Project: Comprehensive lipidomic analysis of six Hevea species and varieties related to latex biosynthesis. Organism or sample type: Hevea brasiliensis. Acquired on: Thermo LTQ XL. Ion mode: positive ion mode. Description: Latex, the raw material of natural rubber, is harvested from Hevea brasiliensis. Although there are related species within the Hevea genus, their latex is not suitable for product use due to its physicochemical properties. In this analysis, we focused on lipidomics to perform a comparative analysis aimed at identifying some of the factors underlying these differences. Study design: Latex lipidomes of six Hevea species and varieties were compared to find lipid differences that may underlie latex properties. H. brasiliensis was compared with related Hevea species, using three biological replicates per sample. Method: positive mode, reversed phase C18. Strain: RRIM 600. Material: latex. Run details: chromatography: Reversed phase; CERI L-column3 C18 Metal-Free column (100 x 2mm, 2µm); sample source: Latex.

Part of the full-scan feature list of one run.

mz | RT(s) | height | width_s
519.2 | 1946 | 2.3e3 | 11
221.1 | 1946 | 2.7e3 | 12
359.0 | 1948 | 4.9e3 | 24
341.1 | 1948 | 3.8e3 | 8
503.1 | 1950 | 2.9e3 | 10
355.1 | 1950 | 5.9e3 | 5
219.2 | 1953 | 2.1e3 | 7
221.1 | 1955 | 3.5e3 | 7
299.1 | 1956 | 5.1e3 | 30
341.1 | 1956 | 3.1e3 | 6
401.1 | 1956 | 2.5e3 | 8
415.0 | 1957 | 4.6e3 | 6
281.1 | 1957 | 2.6e3 | 6
221.0 | 1964 | 2.7e3 | 8
350.9 | 1967 | 3.0e3 | 19
255.9 | 1969 | 2.8e3 | 15
221.1 | 1969 | 2.6e3 | 6
401.1 | 1970 | 1.7e3 | 6
341.1 | 1972 | 4.1e3 | 14
1106.7 | 1973 | 3.8e3 | 72
221.1 | 1975 | 2.9e3 | 6
416.0 | 1975 | 1.7e3 | 4
341.1 | 1979 | 4.9e3 | 13
282.9 | 1979 | 3.4e3 | 60
350.9 | 1980 | 4.0e3 | 35
219.2 | 1981 | 2.8e3 | 4
503.1 | 1983 | 3.5e3 | 15
503.1 | 1987 | 3.6e3 | 19
341.1 | 1990 | 3.6e3 | 3
341.1 | 1992 | 3.0e3 | 4
341.1 | 1997 | 2.8e3 | 6
1163.7 | 1998 | 2.0e3 | 3
299.1 | 2000 | 5.0e3 | 24
221.1 | 2001 | 4.2e3 | 10
1106.7 | 2001 | 3.3e3 | 18
281.1 | 2003 | 4.8e3 | 34
219.2 | 2003 | 2.4e3 | 18
341.1 | 2004 | 4.9e3 | 6
255.9 | 2005 | 2.9e3 | 33
221.1 | 2007 | 3.9e3 | 10
415.1 | 2009 | 2.2e3 | 9
503.1 | 2010 | 2.8e3 | 8
341.1 | 2011 | 3.4e3 | 4
350.8 | 2013 | 2.7e3 | 5
341.1 | 2014 | 3.6e3 | 6
281.1 | 2014 | 3.1e3 | 10
255.9 | 2017 | 3.8e3 | 31
221.0 | 2017 | 3.2e3 | 6
282.9 | 2017 | 2.8e3 | 15
359.0 | 2022 | 4.1e3 | 54
341.1 | 2024 | 3.6e3 | 14
299.1 | 2027 | 4.8e3 | 48
221.1 | 2027 | 2.9e3 | 4
288.8 | 2027 | 2.1e3 | 6
341.1 | 2033 | 4.3e3 | 17
281.1 | 2034 | 3.2e3 | 14
1146.6 | 2035 | 2.1e3 | 3
281.0 | 2036 | 3.6e3 | 5
282.9 | 2037 | 2.2e3 | 7
203.0 | 2037 | 1.3e3 | 5
221.1 | 2038 | 4.0e3 | 10
1146.6 | 2040 | 2.3e3 | 16
503.1 | 2041 | 3.0e3 | 31
219.2 | 2042 | 3.1e3 | 7
429.1 | 2044 | 5.7e3 | 10
221.1 | 2044 | 3.6e3 | 5
281.1 | 2046 | 2.9e3 | 10
359.0 | 2047 | 3.4e3 | 11
341.1 | 2047 | 4.2e3 | 7
262.6 | 2049 | 1.2e3 | 6
429.1 | 2054 | 4.9e3 | 23
299.1 | 2054 | 4.2e3 | 10
359.0 | 2054 | 4.5e3 | 20
341.1 | 2056 | 4.4e3 | 15
281.1 | 2056 | 1.9e3 | 4
282.9 | 2057 | 2.2e3 | 13
221.1 | 2061 | 4.2e3 | 49
219.2 | 2066 | 2.3e3 | 10
1306.1 | 2066 | 2.1e3 | 6
429.1 | 2070 | 3.6e3 | 14
415.0 | 2074 | 5.9e3 | 73
341.1 | 2075 | 4.0e3 | 11
1146.6 | 2077 | 2.8e3 | 39
355.1 | 2077 | 6.4e3 | 28
281.1 | 2078 | 3.2e3 | 8
341.1 | 2080 | 4.2e3 | 7
299.1 | 2082 | 5.3e3 | 27
281.1 | 2086 | 2.3e3 | 6
341.1 | 2089 | 3.7e3 | 7
341.1 | 2095 | 2.9e3 | 3
355.1 | 2096 | 6.5e3 | 8
